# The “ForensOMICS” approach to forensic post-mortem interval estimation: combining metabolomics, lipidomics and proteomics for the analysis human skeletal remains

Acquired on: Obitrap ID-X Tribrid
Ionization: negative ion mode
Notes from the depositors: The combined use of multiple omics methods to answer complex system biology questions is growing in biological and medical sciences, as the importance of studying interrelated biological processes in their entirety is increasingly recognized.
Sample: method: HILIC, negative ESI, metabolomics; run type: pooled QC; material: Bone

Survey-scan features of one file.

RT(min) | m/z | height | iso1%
1.89 | 541.372 | 7.2e4 | -
1.89 | 500.191 | 7.0e4 | -
1.89 | 705.164 | 6.5e4 | -
1.89 | 503.321 | 6.0e4 | -
1.89 | 409.236 | 5.7e4 | -
1.89 | 365.268 | 5.4e4 | -
1.89 | 592.345 | 5.0e4 | -
1.89 | 450.195 | 4.7e4 | -
1.90 | 373.091 | 1.1e5 | -
1.90 | 614.446 | 1.0e5 | -
1.90 | 619.474 | 6.6e4 | -
1.90 | 424.007 | 6.1e4 | -
1.90 | 622.467 | 5.4e4 | -
1.90 | 518.202 | 5.0e4 | -
1.90 | 453.320 | 4.8e4 | -
1.90 | 375.272 | 4.6e4 | -
1.91 | 629.437 | 2.1e5 | 61
1.91 | 441.250 | 1.8e5 | -
1.91 | 632.457 | 1.7e5 | -
1.91 | 400.094 | 1.2e5 | -
1.91 | 594.363 | 9.8e4 | -
1.91 | 653.497 | 8.7e4 | -
1.91 | 643.493 | 8.7e4 | -
1.91 | 573.328 | 6.2e4 | -
1.91 | 757.581 | 5.7e4 | -
1.91 | 365.249 | 5.4e4 | -
1.91 | 994.101 | 4.6e4 | -
1.92 | 587.430 | 1.6e5 | 56
1.92 | 647.448 | 1.6e5 | 67
1.92 | 621.416 | 1.5e5 | 46
1.92 | 361.165 | 1.4e5 | -
1.92 | 637.412 | 1.1e5 | 41
1.92 | 477.131 | 8.0e4 | -
1.92 | 545.118 | 6.9e4 | -
1.92 | 585.416 | 5.2e4 | -
1.92 | 537.075 | 5.1e4 | -
1.93 | 395.242 | 1.5e5 | 21
1.93 | 409.144 | 1.4e5 | -
1.93 | 741.586 | 1.3e5 | 51
1.93 | 619.401 | 1.2e5 | -
1.93 | 357.012 | 1.1e5 | -
1.93 | 643.399 | 9.9e4 | -
1.93 | 611.428 | 9.4e4 | 61
1.93 | 699.539 | 8.0e4 | -
1.93 | 527.268 | 7.7e4 | -
1.93 | 362.201 | 6.5e4 | -
1.93 | 1007.647 | 6.3e4 | -
1.93 | 579.067 | 5.5e4 | -
1.93 | 413.229 | 4.6e4 | -
1.94 | 481.363 | 2.0e5 | 29
1.94 | 698.443 | 1.9e5 | 59
1.94 | 359.186 | 1.3e5 | -
1.94 | 639.428 | 1.2e5 | 53
1.94 | 661.409 | 1.1e5 | 49
1.94 | 645.415 | 9.1e4 | -
1.94 | 652.437 | 8.6e4 | -
1.94 | 493.068 | 7.9e4 | -
1.94 | 641.380 | 7.8e4 | -
1.94 | 660.397 | 7.1e4 | -
1.94 | 739.570 | 7.1e4 | 56
1.94 | 866.498 | 6.8e4 | -
1.94 | 509.008 | 6.8e4 | -
1.94 | 435.007 | 6.4e4 | -
1.94 | 651.374 | 6.2e4 | -
1.95 | 433.010 | 2.0e5 | -
1.95 | 446.310 | 9.7e4 | -
1.95 | 657.456 | 8.8e4 | -
1.95 | 435.080 | 8.5e4 | -
1.95 | 596.378 | 6.7e4 | -
1.95 | 655.513 | 5.5e4 | -
1.96 | 375.023 | 1.5e5 | -
1.96 | 601.449 | 8.3e4 | 42
1.96 | 444.331 | 7.4e4 | -
1.96 | 538.388 | 6.5e4 | -
1.96 | 554.380 | 6.1e4 | -
1.96 | 598.438 | 5.8e4 | -
1.97 | 389.074 | 1.3e5 | 30
1.97 | 612.373 | 9.3e4 | -
1.97 | 657.418 | 5.9e4 | -
1.97 | 582.360 | 5.7e4 | -
1.97 | 353.268 | 5.3e4 | -
1.98 | 499.292 | 1.7e5 | 34
1.98 | 701.456 | 9.9e4 | -
1.98 | 405.087 | 8.5e4 | -
1.98 | 451.020 | 7.7e4 | -
1.98 | 556.992 | 6.9e4 | -
1.98 | 647.426 | 6.5e4 | -
1.98 | 540.403 | 6.3e4 | -
1.98 | 753.447 | 5.3e4 | -
1.99 | 455.266 | 2.3e5 | 23
1.99 | 619.459 | 1.7e5 | 39
1.99 | 431.263 | 1.4e5 | 28
1.99 | 449.191 | 1.0e5 | -
1.99 | 556.398 | 9.0e4 | 49
1.99 | 475.173 | 7.9e4 | -
1.99 | 677.409 | 7.6e4 | -
1.99 | 597.079 | 6.1e4 | -
1.99 | 432.331 | 5.7e4 | -
1.99 | 595.420 | 5.0e4 | -
1.99 | 413.162 | 4.9e4 | -
